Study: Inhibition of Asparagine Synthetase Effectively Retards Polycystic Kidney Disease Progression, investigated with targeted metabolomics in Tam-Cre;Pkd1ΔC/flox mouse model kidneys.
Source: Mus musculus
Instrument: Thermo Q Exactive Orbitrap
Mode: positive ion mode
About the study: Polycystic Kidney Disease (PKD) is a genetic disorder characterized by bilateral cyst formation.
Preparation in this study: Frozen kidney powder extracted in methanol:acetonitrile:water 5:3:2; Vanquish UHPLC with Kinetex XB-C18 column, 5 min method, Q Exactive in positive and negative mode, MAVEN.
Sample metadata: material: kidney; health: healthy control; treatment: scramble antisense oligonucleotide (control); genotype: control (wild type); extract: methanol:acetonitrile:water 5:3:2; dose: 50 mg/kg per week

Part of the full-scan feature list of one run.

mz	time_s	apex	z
133.033	231	2.0e5	-
113.021	231	1.5e5	-
410.751	231	1.5e5	-
182.496	231	1.4e5	-
143.959	232	5.5e5	-
193.989	232	3.0e5	-
118.029	232	2.4e5	-
119.515	232	2.1e5	-
167.013	232	6.6e5	-
119.528	232	3.8e5	-
441.188	232	1.6e5	-
379.251	232	1.5e5	-
464.723	232	1.5e5	-
121.065	232	1.2e5	-
115.964	232	1.4e6	-
74.060	232	2.0e5	-
129.524	232	1.9e5	-
221.994	232	1.8e5	-
135.970	232	1.4e5	-
290.913	232	1.2e5	-
318.908	232	1.1e5	-
426.218	233	2.5e5	-
112.020	233	2.3e5	-
153.998	233	1.9e5	-
187.984	233	1.8e5	-
196.997	233	1.3e5	-
102.092	233	1.2e5	-
130.086	233	9.2e4	-
113.017	233	1.7e6	-
133.927	233	1.5e5	-
115.527	233	1.3e5	-
279.857	233	1.3e5	-
167.999	234	2.3e6	-
201.975	234	2.3e5	-
270.106	234	2.1e5	-
395.795	234	1.1e5	-
228.008	234	9.5e4	-
318.887	234	1.2e6	-
213.983	234	4.5e5	-
320.883	234	3.6e5	-
277.860	234	3.3e5	-
215.980	234	2.7e5	-
114.961	234	1.7e5	-
596.356	234	1.1e5	-
168.976	234	1.0e5	-
70.991	234	9.4e4	-
119.957	234	9.2e4	-
199.975	234	7.7e5	-
149.988	234	6.9e5	-
154.994	234	2.9e5	-
149.940	234	1.9e5	-
119.517	234	1.7e5	-
203.971	234	1.3e5	-
269.211	234	1.3e5	-
143.959	234	2.7e5	-
170.961	234	2.5e5	-
99.515	234	2.0e5	-
177.980	234	1.8e5	-
308.858	234	1.6e5	-
112.021	234	1.5e5	-
102.509	234	1.3e5	-
187.983	234	1.1e5	-
280.916	234	1.0e5	-
78.500	234	9.6e4	-
269.138	234	9.2e4	-
295.871	235	2.4e5	-
90.507	235	2.5e6	-
138.480	235	3.5e5	-
201.976	235	3.1e5	-
247.468	235	2.1e5	-
89.003	235	1.8e5	-
303.884	235	1.1e5	-
102.553	235	9.4e4	-
282.910	235	9.9e5	1
241.884	235	2.6e5	-
361.222	235	2.3e5	-
145.986	235	1.5e5	-
98.518	235	1.4e5	-
118.029	235	9.2e4	-
78.500	235	1.5e5	-
69.495	235	1.4e5	-
150.988	235	1.1e5	-
158.949	235	8.3e4	-
98.514	236	7.9e5	-
101.011	236	1.6e5	-
297.242	236	1.2e5	-
100.040	236	1.1e5	-
99.015	236	1.8e5	-
157.006	236	1.8e5	-
234.460	236	1.4e5	-
115.522	236	9.5e4	-
154.486	236	9.3e4	-
327.919	236	9.3e4	-
328.922	236	9.2e4	-
146.980	236	1.3e6	-
110.018	236	1.1e6	-
105.520	236	9.6e5	-
113.029	236	2.7e5	-
154.986	236	2.6e5	-
132.975	236	1.5e5	-
